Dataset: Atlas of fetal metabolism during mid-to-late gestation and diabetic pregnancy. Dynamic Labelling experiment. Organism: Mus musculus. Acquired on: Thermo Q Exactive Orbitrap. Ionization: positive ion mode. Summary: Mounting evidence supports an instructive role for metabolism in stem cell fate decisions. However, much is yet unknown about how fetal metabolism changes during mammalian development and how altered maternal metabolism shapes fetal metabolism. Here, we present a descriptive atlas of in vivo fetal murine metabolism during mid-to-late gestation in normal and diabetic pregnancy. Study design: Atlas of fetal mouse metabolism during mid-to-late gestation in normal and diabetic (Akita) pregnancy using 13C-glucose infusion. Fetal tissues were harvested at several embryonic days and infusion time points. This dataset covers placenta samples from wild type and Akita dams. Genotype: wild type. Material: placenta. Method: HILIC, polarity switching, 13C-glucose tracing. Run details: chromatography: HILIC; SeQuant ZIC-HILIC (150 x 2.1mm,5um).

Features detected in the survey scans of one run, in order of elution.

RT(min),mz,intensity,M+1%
3.85,327.0064,7.3e3,-
3.85,228.1223,6.6e3,-
3.85,93.0700,5.9e3,-
3.85,415.2090,5.0e3,-
3.90,187.1071,6.9e4,-
3.90,158.1082,4.1e4,-
3.90,230.1377,4.1e4,-
3.90,112.1084,3.3e4,-
3.90,159.0647,3.1e4,-
3.90,158.1280,2.2e4,-
3.90,181.0521,1.8e4,-
3.90,186.0867,1.7e4,-
3.90,158.1041,1.6e4,-
3.90,219.1736,1.2e4,-
3.90,212.0739,1.0e4,-
3.90,163.0415,1.0e4,-
3.90,114.0691,1.0e4,-
3.90,158.1345,1.0e4,-
3.90,149.0806,9.5e3,-
3.95,219.0967,7.8e4,10
3.95,198.0866,5.0e4,-
3.95,189.0725,3.4e4,-
3.95,217.1173,2.7e4,-
3.95,141.1129,2.0e4,-
3.95,267.1327,2.0e4,-
3.95,113.0345,1.8e4,-
3.95,601.3318,1.5e4,-
3.95,320.0949,1.5e4,-
3.95,269.0731,1.2e4,-
3.95,289.0394,1.2e4,-
3.95,292.0341,1.1e4,-
3.95,219.1356,9.9e3,-
3.95,337.2080,9.1e3,-
3.95,158.0999,8.4e3,-
3.95,80.9482,7.7e3,-
3.95,101.0598,7.4e3,-
4.01,298.1132,3.5e4,-
4.01,315.2262,2.7e4,-
4.01,195.9950,1.7e4,-
4.01,277.1979,1.4e4,-
4.01,261.2162,1.1e4,-
4.01,117.1021,7.2e3,-
4.01,103.9556,5.7e3,-
4.07,95.0857,7.8e4,-
4.07,148.0599,7.7e4,-
4.07,229.1537,5.6e4,11
4.07,158.1063,2.8e4,-
4.07,255.1328,2.6e4,-
4.07,191.1018,2.0e4,-
4.12,106.0499,4.1e4,-
4.12,295.0649,3.6e4,-
4.12,268.1390,3.4e4,-
4.12,192.0237,2.1e4,-
4.12,110.0349,1.3e4,-
4.18,162.0683,7.3e4,-
4.18,189.0864,5.2e4,-
4.18,162.0699,4.8e4,-
4.18,216.0573,3.7e4,-
4.18,171.0759,3.5e4,-
4.18,301.2107,2.9e4,-
4.18,99.0441,2.5e4,-
4.18,172.0597,2.4e4,-
4.18,261.1434,2.4e4,-
4.18,98.0966,2.3e4,-
4.18,176.9991,2.0e4,-
4.18,246.0314,1.8e4,-
4.18,119.0350,1.6e4,-
4.18,148.0964,1.6e4,-
4.24,146.0593,7.4e4,-
4.24,287.1951,6.7e4,-
4.24,166.0468,5.4e4,-
4.24,94.0653,4.2e4,-
4.24,129.0655,3.3e4,-
4.24,144.1124,3.3e4,-
4.24,120.0442,3.1e4,-
4.24,213.1224,3.0e4,-
4.24,163.0860,2.9e4,-
4.24,147.0759,2.3e4,-
4.24,111.0553,2.2e4,-
4.29,88.0759,8.6e4,-
4.29,231.0729,6.9e4,-
4.29,256.0955,4.3e4,-
4.29,174.1119,4.3e4,-
4.29,300.2884,3.9e4,-
4.29,157.0603,3.1e4,-
4.29,445.1628,2.2e4,-
4.29,144.9922,2.0e4,-
4.29,320.2056,1.4e4,-
4.35,84.0804,5.4e4,-
4.35,233.0412,3.5e4,-
4.40,139.0497,4.9e4,-
4.40,90.0916,4.1e4,-
4.45,204.1042,8.6e4,-
4.45,130.0858,8.5e4,-
4.45,194.0216,7.7e4,-
4.60,102.0549,7.1e4,-
4.65,303.1898,7.8e4,-
4.71,178.1221,6.0e4,-
4.97,112.1139,8.2e4,-
5.02,250.8906,7.3e4,-
5.07,282.2778,6.8e4,-
5.07,245.1850,3.5e4,-
5.13,186.1118,6.3e4,-
5.13,178.0857,3.4e4,-
5.13,205.0852,3.1e4,-
5.13,174.1120,2.9e4,-
5.13,313.1743,1.9e4,-
5.13,353.2054,1.6e4,-
5.13,206.0440,1.5e4,-
5.13,678.2878,1.5e4,-
5.13,213.1226,1.5e4,-
5.18,275.1589,6.9e4,-
5.18,217.0675,5.9e4,-
5.18,186.0755,5.9e4,-
5.18,144.9818,4.2e4,-
5.18,222.0964,2.8e4,-
5.18,139.0516,2.4e4,-
5.18,400.2424,2.1e4,-
5.18,171.0890,2.0e4,-
5.18,272.0786,1.5e4,-
5.18,245.1598,1.3e4,-
5.18,74.0241,1.3e4,-
5.18,193.0941,1.0e4,-
5.18,202.1066,9.2e3,-
5.18,186.2211,8.5e3,-
5.18,339.9533,8.1e3,-
5.18,81.0174,7.4e3,-
5.18,351.1299,6.8e3,-
5.18,230.1129,5.3e3,-
5.18,121.9661,4.2e3,-
5.23,94.9298,7.4e4,-
5.23,260.0520,7.3e4,9
5.23,244.0919,6.2e4,-
5.23,212.0837,3.4e4,-
5.23,109.0762,2.7e4,-
5.23,212.0860,2.7e4,-
5.23,266.0736,2.6e4,-
5.23,213.0936,2.5e4,-
5.23,162.0496,2.2e4,-
5.23,168.0650,2.2e4,-
5.23,218.0157,2.1e4,-
5.23,125.0708,1.9e4,-
5.23,267.0576,1.8e4,-
5.23,96.0810,1.7e4,-
5.23,230.1378,1.6e4,-
5.23,111.0805,1.2e4,-
5.23,243.9797,1.1e4,-
5.23,168.0683,1.1e4,-
5.23,150.0262,1.1e4,-
5.23,159.0648,9.5e3,-
5.23,500.2942,9.0e3,-
5.23,228.1223,8.4e3,-
5.23,240.1413,8.3e3,-
5.23,94.0654,6.2e3,-
5.23,125.0819,5.3e3,-
5.23,169.1218,4.2e3,-
5.29,233.0414,7.0e4,-
5.29,95.0857,6.9e4,-
5.29,84.9116,5.0e4,-
5.29,786.1611,4.8e4,32
5.29,204.1329,4.5e4,-
5.29,120.0807,3.4e4,-
5.29,112.1162,3.1e4,-
5.29,365.2054,2.8e4,-
5.29,307.0424,2.5e4,-
5.29,146.9251,2.2e4,-
5.29,190.1068,2.2e4,-
5.29,283.0314,2.2e4,-
5.29,145.0490,2.2e4,-
5.29,112.0870,2.2e4,-
5.29,122.0961,2.0e4,-
5.29,245.0758,1.8e4,-
5.29,193.1329,1.8e4,-
5.29,292.1742,1.7e4,-
5.29,419.3136,1.6e4,-
5.29,120.1017,1.4e4,-
5.29,112.1174,1.3e4,-
5.29,178.0235,1.2e4,-
5.29,130.1223,1.0e4,-
5.29,158.1647,1.0e4,-
5.29,360.1537,9.9e3,-
5.29,177.0541,8.6e3,-
5.29,111.0440,8.4e3,-
5.29,97.0650,7.8e3,-
5.29,226.1791,7.0e3,-
5.29,80.0499,6.9e3,-
5.29,314.1455,6.8e3,-
5.29,102.1279,6.2e3,-
5.29,175.0895,5.1e3,-
5.34,126.0659,4.7e4,-
5.34,78.9561,3.6e4,-
5.34,162.8990,3.4e4,-
5.34,258.1075,2.2e4,-
5.34,260.1957,1.6e4,-
5.34,86.9089,1.6e4,-
5.34,209.0549,1.5e4,-
5.34,302.1585,1.4e4,-
5.34,106.0864,1.2e4,-
5.34,120.0654,1.2e4,-
5.34,132.0652,1.1e4,-
